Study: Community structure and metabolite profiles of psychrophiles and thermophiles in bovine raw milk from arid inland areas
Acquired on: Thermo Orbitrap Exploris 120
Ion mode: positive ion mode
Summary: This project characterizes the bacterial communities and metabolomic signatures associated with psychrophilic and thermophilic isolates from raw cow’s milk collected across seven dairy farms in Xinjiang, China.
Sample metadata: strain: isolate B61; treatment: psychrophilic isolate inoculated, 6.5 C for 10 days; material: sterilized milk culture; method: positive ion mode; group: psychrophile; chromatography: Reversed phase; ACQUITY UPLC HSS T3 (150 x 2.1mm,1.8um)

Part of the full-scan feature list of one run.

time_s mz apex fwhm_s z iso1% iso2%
317 354.2982 9.4e4 2 - - -
317 330.2498 7.2e4 4 - - -
317 583.5592 7.0e4 2 - - -
317 140.9958 6.3e4 6 - - -
317 313.1790 5.9e4 2 - - -
317 688.4917 5.5e4 6 - - -
317 221.9945 4.4e4 4 - - -
317 102.0339 3.1e5 9 - - -
317 109.0225 2.3e5 50 - - -
317 574.3608 1.1e5 3 - - -
317 108.0229 9.4e4 3 - - -
317 261.1102 3.2e5 4 - - -
317 110.5220 2.4e5 65 - - -
317 540.2195 2.1e5 3 1 27 -
317 207.1747 1.4e5 35 - - -
317 130.5334 7.2e4 3 - - -
317 148.9771 4.4e4 2 - - -
318 265.1786 5.7e4 1 - - -
318 562.2016 6.0e4 1 - - -
318 334.1141 4.2e4 1 - - -
318 210.1856 4.5e5 3 1 15 -
318 247.1783 9.4e4 3 - - -
319 256.2640 4.2e5 3 1 20 -
319 112.5197 9.3e4 4 - - -
319 225.1965 6.4e4 2 - - -
319 599.3766 5.9e4 2 - - -
319 244.2276 5.8e4 2 - - -
319 180.0658 4.7e4 2 - - -
319 183.9890 4.6e4 2 - - -
319 195.1226 1.2e5 16 - - -
319 193.1220 1.1e5 2 - - -
319 270.2800 8.9e4 4 - - -
319 114.0167 8.5e4 3 - - -
319 430.6534 6.8e4 2 3 120 -
319 235.1698 5.0e4 2 - - -
319 323.4930 1.8e5 4 - - -
319 100.5127 7.4e4 3 - - -
319 269.2114 6.9e4 1 - - -
319 144.0657 6.2e4 7 - - -
320 605.5412 1.0e5 1 - - -
320 267.7851 1.0e5 3 - - -
320 167.9988 9.5e4 47 - - -
320 126.0551 5.7e4 11 - - -
320 156.9662 4.6e4 2 - - -
320 262.1810 4.5e4 9 - - -
320 583.5592 1.6e5 1 - - -
320 112.5199 1.3e5 3 - - -
320 118.5278 9.9e4 8 - - -
320 167.1069 9.4e4 4 - - -
320 110.5184 7.0e4 3 - - -
320 496.3405 6.6e4 4 - - -
320 226.2533 6.1e4 2 - - -
320 155.9750 5.9e4 12 - - -
320 350.9364 1.7e5 5 3 74 -
320 384.2749 1.5e5 4 3 68 -
320 184.4855 8.9e4 5 - - -
320 274.0925 7.3e4 3 - - -
320 130.9666 4.9e4 3 - - -
321 258.2795 4.3e5 2 1 17 -
321 348.3116 2.6e5 3 - - -
321 167.0131 7.6e4 5 - - -
321 143.0341 5.8e4 7 - - -
321 391.2850 2.3e5 362 - - -
321 152.9951 6.0e4 8 - - -
321 130.0864 5.1e4 5 - - -
321 354.2984 3.6e5 2 - - -
321 430.6538 1.1e5 4 - - -
321 339.3739 7.9e4 5 - - -
321 182.5879 7.0e4 3 - - -
321 162.0747 5.8e4 3 - - -
321 260.0041 2.3e5 3 - - -
321 301.0306 1.2e5 2 - - -
321 158.1542 1.1e5 4 - - -
321 111.9685 5.5e4 11 - - -
322 229.1802 4.2e5 3 1 15 -
322 295.2271 2.0e5 2 - - -
322 268.1886 1.6e5 5 - - -
322 266.1522 1.2e5 4 - - -
322 200.1469 1.1e5 3 - - -
322 223.1696 8.2e4 3 - - -
322 572.3658 8.2e4 2 - - -
322 263.1625 7.9e4 2 - - -
322 109.5218 7.2e4 8 - - -
322 125.9864 6.0e4 8 - - -
322 155.1069 4.8e4 3 - - -
322 102.0551 4.7e4 4 - - -
322 323.2422 1.9e5 8 - - -
322 109.1013 1.4e5 4 - - -
322 328.1211 1.0e5 3 - - -
322 335.0850 9.8e4 3 - - -
322 183.1747 6.4e4 4 - - -
322 124.0395 5.1e4 30 - - -
322 331.1192 4.7e4 2 - - -
322 194.1623 1.9e5 4 - - -
322 277.2165 1.7e5 2 - - -
322 415.1720 1.0e5 3 - - -
322 480.2445 8.5e4 2 - - -
322 847.4979 6.2e4 3 - - -
322 453.1737 5.9e4 3 - - -
322 149.1327 5.7e4 3 - - -
322 309.2056 5.0e4 3 - - -
322 183.5882 4.6e4 2 - - -
322 149.9882 4.1e4 16 - - -
323 135.0806 1.3e5 3 - - -
323 176.1517 1.3e5 3 - - -
323 387.3225 1.2e5 3 - - -
323 119.0856 7.0e4 5 - - -
323 133.1014 6.4e4 5 - - -
323 286.2019 5.8e4 3 - - -
323 273.2542 1.5e5 4 - - -
323 107.0492 9.4e4 2 - - -
323 369.5995 8.8e4 3 3 90 -
323 291.2170 4.7e4 3 - - -
323 165.1640 4.3e4 1 - - -
323 166.0865 4.1e4 6 - - -
323 118.0864 4.7e5 26 - - -
323 200.2377 1.8e5 3 - - -
323 321.5853 1.1e5 3 - - -
323 227.1261 8.4e4 3 - - -
323 469.1801 7.5e4 2 - - -
323 149.9562 6.7e4 1 - - -
323 202.1806 5.8e4 7 - - -
323 245.1750 5.3e4 3 - - -
323 315.6316 5.1e4 4 - - -
323 321.2356 5.0e4 4 - - -
323 183.1018 4.1e4 6 - - -
323 171.9932 5.1e4 25 - - -
323 123.0806 4.2e4 2 - - -
324 503.8877 4.1e5 4 2 60 -
324 362.3272 1.6e5 2 - - -
324 248.1437 5.4e4 6 - - -
324 528.2644 6.4e4 2 - - -
324 272.2589 2.9e5 3 - - -
324 225.1318 6.8e4 17 - - -
324 294.2047 4.5e4 2 - - -
325 360.2682 5.7e4 3 - - -
325 624.2595 4.6e4 3 - - -
325 254.2119 2.1e5 3 1 14 -
325 268.2639 1.9e5 2 1 25 -
325 272.2226 1.8e5 2 1 19 -
325 424.1222 6.7e4 3 - - -
325 419.1667 4.7e4 3 - - -
325 262.1784 2.2e5 2 1 19 -
325 240.1962 1.1e5 3 1 23 -
325 195.1019 7.4e4 3 - - -
325 165.0912 5.2e4 4 - - -
325 192.1386 1.2e5 4 - - -
326 221.1904 8.9e4 3 - - -
326 321.9199 7.5e4 9 - - -
326 390.3587 4.1e4 2 - - -
326 346.3322 2.0e5 2 1 20 -
326 509.2766 1.9e5 2 1 30 -
326 330.2644 4.7e4 2 - - -
327 485.2002 2.5e5 2 1 24 -
327 480.2450 6.3e4 3 - - -
327 463.2178 4.5e4 2 - - -
327 481.8747 4.4e4 6 - - -
327 330.3008 1.9e5 2 1 20 -
327 554.2354 1.4e5 3 1 28 -
327 576.2172 6.9e4 3 1 34 -
327 265.1786 4.0e4 7 - - -
328 258.2431 4.7e4 3 - - -
328 130.9666 4.3e4 16 - - -
328 346.2958 4.1e4 6 - - -
328 266.1732 4.1e4 5 - - -
328 203.1796 9.8e4 4 - - -
328 112.5200 7.6e4 1 - - -
329 181.1226 7.7e4 5 - - -
329 901.5487 6.4e4 3 1 52 -
329 879.5674 5.0e4 3 1 54 -
329 424.3218 7.6e4 2 - - -
329 225.0609 7.1e4 2 - - -
329 403.2942 5.5e4 2 - - -
330 327.1420 2.8e5 3 1 17 -
330 305.1599 1.9e5 2 1 18 -
330 401.2962 1.4e5 3 2 55 -
330 847.7000 8.2e4 11 - - -
330 224.0629 7.6e4 3 - - -
330 259.1543 6.8e4 2 - - -
330 185.0811 6.0e4 2 - - -
330 175.1119 5.5e4 3 - - -
330 355.1373 4.1e4 7 - - -
330 298.2746 6.0e4 3 - - -
330 386.2543 5.3e4 3 - - -
331 391.2099 1.9e5 2 1 20 -
331 255.1595 9.9e4 3 - - -
331 321.1465 8.9e4 3 1 35 -
331 286.3109 1.9e5 3 1 19 -
331 402.3223 7.6e4 3 - - -
331 324.2883 4.3e4 1 - - -
331 362.3272 7.4e4 2 - - -
332 368.3140 8.0e4 2 - - -
332 179.1070 6.8e4 3 - - -
332 346.2957 1.7e5 3 1 26 -
332 374.2716 1.2e5 3 3 53 -
332 430.9883 4.5e4 12 - - -
332 372.2439 4.5e4 2 - - -
332 665.2678 6.9e4 2 - - -
332 453.3696 5.9e4 2 - - -
333 390.3587 1.2e5 3 1 28 -
333 327.1058 1.1e5 3 - - -
333 134.9727 5.0e4 10 - - -
333 359.2411 4.5e4 9 - - -
334 115.9642 1.2e5 46 - - -
334 262.2534 9.0e4 3 - - -
334 847.2991 7.6e4 8 - - -
334 383.1840 4.1e4 3 - - -
334 403.2938 1.1e5 2 - - -
334 238.1077 5.9e4 3 - - -
334 214.2533 1.9e5 3 - - -
334 483.1955 8.6e4 2 - - -
334 315.2152 6.0e4 2 - - -
334 398.8428 4.6e4 8 - - -
335 235.2061 5.4e4 4 - - -
335 319.0582 5.1e4 2 - - -
335 381.3122 4.1e4 2 - - -
335 305.1732 4.1e4 4 - - -
335 271.2274 2.8e5 2 1 20 -
335 243.1133 1.3e5 2 - - -
335 253.2166 1.1e5 3 - - -
335 328.2488 8.2e4 3 - - -
335 416.1561 6.3e4 3 - - -
335 297.0766 5.9e4 3 - - -
335 251.2009 5.7e4 5 - - -
335 429.2234 5.5e4 6 - - -
335 847.9009 5.0e4 6 - - -
335 317.3493 4.2e4 4 - - -
335 289.2381 4.1e4 2 - - -
335 156.9908 1.2e5 39 - - -
335 269.2116 9.9e4 4 - - -
335 316.3529 7.9e4 3 - - -
335 288.2540 5.4e4 2 - - -
335 454.1118 5.1e4 2 - - -
335 293.2327 5.1e4 3 - - -
335 203.1797 4.8e4 3 - - -
336 461.2139 2.4e5 3 1 20 -
336 297.1679 2.1e5 3 - - -
336 267.1960 8.0e4 8 - - -
336 385.3335 5.6e4 8 - - -
336 230.1403 4.9e4 9 - - -
336 141.0914 4.6e4 2 - - -
336 300.2899 1.7e5 6 - - -
336 384.1297 7.9e4 2 - - -
336 275.1856 7.1e4 3 - - -
336 353.1730 5.1e4 4 - - -
336 334.3229 4.1e4 4 - - -
336 302.2696 4.0e5 3 1 21 -
337 623.9187 7.8e4 2 - - -
337 312.2903 7.1e4 6 - - -
337 884.5460 4.3e4 9 - - -
337 686.4410 6.6e4 4 - - -
337 258.2069 6.0e4 3 - - -
337 328.2852 4.3e4 1 - - -
337 330.3007 1.6e5 5 - - -
337 130.5217 1.3e5 51 - - -
337 265.1052 1.2e5 2 - - -
337 110.0085 1.0e5 15 - - -
337 280.1889 8.6e4 2 - - -
337 517.3558 5.5e4 3 - - -
337 264.1938 2.0e5 4 - - -
337 453.3370 1.2e5 3 1 41 -
337 299.1840 4.8e4 3 - - -
338 271.1886 2.4e5 3 1 17 -
338 344.2803 8.5e4 2 - - -
338 624.4202 6.1e4 2 - - -
338 338.2545 4.7e4 2 - - -
338 167.9867 4.6e4 18 - - -
338 301.2937 4.2e4 4 - - -
338 242.2119 2.3e5 4 - - -
338 343.2101 1.4e5 3 - - -
338 277.1798 9.5e4 4 - - -
338 394.2879 7.4e4 3 - - -
338 374.3270 6.3e4 2 - - -
338 175.9549 5.7e4 7 - - -
338 274.0925 5.2e4 18 - - -
338 423.2750 4.4e4 8 - - -
338 360.3478 4.3e5 3 - - -
338 113.0168 2.2e5 45 - - -
338 249.2065 9.7e4 3 - - -
338 120.0269 7.2e4 3 - - -
338 516.8541 7.1e4 3 - - -
338 360.3289 6.6e4 11 - - -
338 321.2275 4.6e4 3 - - -
338 449.1505 4.1e4 2 - - -
339 286.2743 1.1e5 3 - - -
339 360.2804 9.7e4 9 - - -
339 330.2499 8.3e4 9 - - -
339 433.3532 6.5e4 2 - - -
339 117.9597 5.8e4 28 - - -
339 382.3297 5.6e4 2 - - -
339 171.1383 5.5e4 3 - - -
339 307.1893 4.8e4 12 - - -
339 158.9921 4.7e4 9 - - -
339 221.9943 4.4e4 17 - - -
339 405.2640 4.1e4 6 - - -
339 139.9881 3.0e5 49 - - -
339 262.2533 9.2e4 4 - - -
339 323.7439 8.8e4 3 - - -
339 330.5007 7.5e4 10 - - -
339 140.9959 6.4e4 39 - - -
339 186.9813 1.5e5 50 - - -
339 566.2814 5.1e4 2 - - -
339 403.2331 4.7e4 3 - - -
339 145.9857 4.5e4 12 - - -
339 184.9858 4.0e5 50 - - -
339 571.2368 2.2e5 2 1 30 -
339 144.9570 1.6e5 41 - - -
339 140.9859 9.4e4 39 - - -
339 158.9862 7.2e4 21 - - -
339 119.5279 5.3e4 3 - - -
339 137.1075 5.1e4 11 - - -
339 392.8433 4.2e4 4 - - -
340 519.8216 2.1e5 2 2 52 -
340 207.0178 1.4e5 45 - - -
340 282.2796 7.4e4 5 - - -
340 132.0354 4.9e4 3 - - -
340 131.5336 2.7e5 17 - - -
340 132.5313 1.5e5 3 - - -
340 432.2385 1.2e5 2 - - -
340 393.6192 8.5e4 5 - - -
340 360.6147 7.2e4 3 - - -
340 209.0133 5.7e4 41 - - -
340 704.5221 5.1e4 5 - - -
340 255.2325 4.6e4 8 - - -
340 460.2703 3.2e5 2 1 25 -
340 141.9835 1.5e5 40 - - -
340 453.1685 1.4e5 2 - - -
340 276.1939 1.2e5 3 - - -
340 143.9592 7.9e4 6 - - -
340 679.2823 6.7e4 2 - - -
340 134.9727 5.4e4 17 - - -
340 686.4991 5.1e4 2 - - -
340 178.1230 4.7e4 2 - - -
341 254.2119 1.2e5 3 - - -
341 378.9432 6.3e4 5 - - -
341 334.1139 5.7e4 3 - - -
341 783.5725 4.9e4 5 - - -
341 752.5080 9.0e4 2 - - -
341 184.0018 7.6e4 29 - - -
341 308.2956 7.3e4 7 - - -
341 306.2798 6.0e4 2 - - -
341 319.2264 5.9e4 5 - - -
341 263.1628 5.6e4 11 - - -
342 316.3527 1.7e5 3 - - -
342 376.3422 1.4e5 2 1 30 -
342 317.3492 1.1e5 2 - - -
342 316.2762 8.1e4 2 - - -
342 298.2742 5.3e4 4 - - -
342 407.8481 4.8e4 2 - - -
342 734.5697 4.2e4 7 - - -
342 566.3318 3.7e5 2 1 37 -
342 384.3113 2.6e5 4 2 64 -
342 316.2894 2.4e5 2 - - -
342 434.3200 2.2e5 3 2 50 -
342 228.2688 1.9e5 6 - - -
342 357.2173 1.3e5 2 - - -
342 343.3325 7.9e4 3 - - -
342 298.3108 5.9e4 5 - - -
342 440.2068 5.3e4 3 - - -
342 333.2052 5.0e4 6 - - -
342 186.9868 4.6e4 15 - - -
342 135.0806 4.3e4 3 - - -
342 316.3020 4.3e5 3 - - -
342 412.3064 3.3e5 3 2 68 -
342 767.6149 8.1e4 3 1 50 -
342 316.3665 7.7e4 3 - - -
342 255.1594 6.3e4 3 - - -
342 111.0229 5.5e4 4 - - -
342 143.0817 5.3e4 3 - - -
342 343.2104 4.6e4 3 - - -
342 433.4003 4.5e4 2 - - -
343 116.9620 2.7e5 42 - - -
343 382.3296 2.4e5 2 1 35 -
343 346.6082 7.0e4 1 - - -
343 253.1801 6.5e4 6 - - -
343 207.1379 4.5e4 5 - - -
343 166.9891 6.1e4 33 - - -
343 199.0154 5.4e4 32 - - -
343 365.1732 4.7e4 5 - - -
343 162.9677 1.1e5 37 - - -
343 100.5129 1.0e5 3 - - -
343 310.1138 8.0e4 12 - - -
343 323.7440 5.4e4 3 - - -
343 251.2007 4.8e4 5 - - -
343 213.1486 4.5e4 1 - - -
343 286.3109 2.6e5 3 1 22 -
343 208.0157 1.4e5 25 - - -
343 425.2153 5.3e4 11 - - -
343 277.1437 4.1e4 5 - - -
344 299.2012 9.8e4 2 - - -
344 177.1277 5.7e4 5 - - -
344 177.0548 1.3e5 3 - - -
344 223.0967 7.1e4 2 - - -
344 555.4373 4.7e4 5 - - -
344 204.9671 4.6e4 6 - - -
344 293.2111 4.1e4 3 - - -
344 331.2641 6.3e4 6 - - -
344 423.2360 6.1e4 5 - - -
344 251.1816 5.7e4 7 - - -
345 235.1331 6.1e4 7 - - -
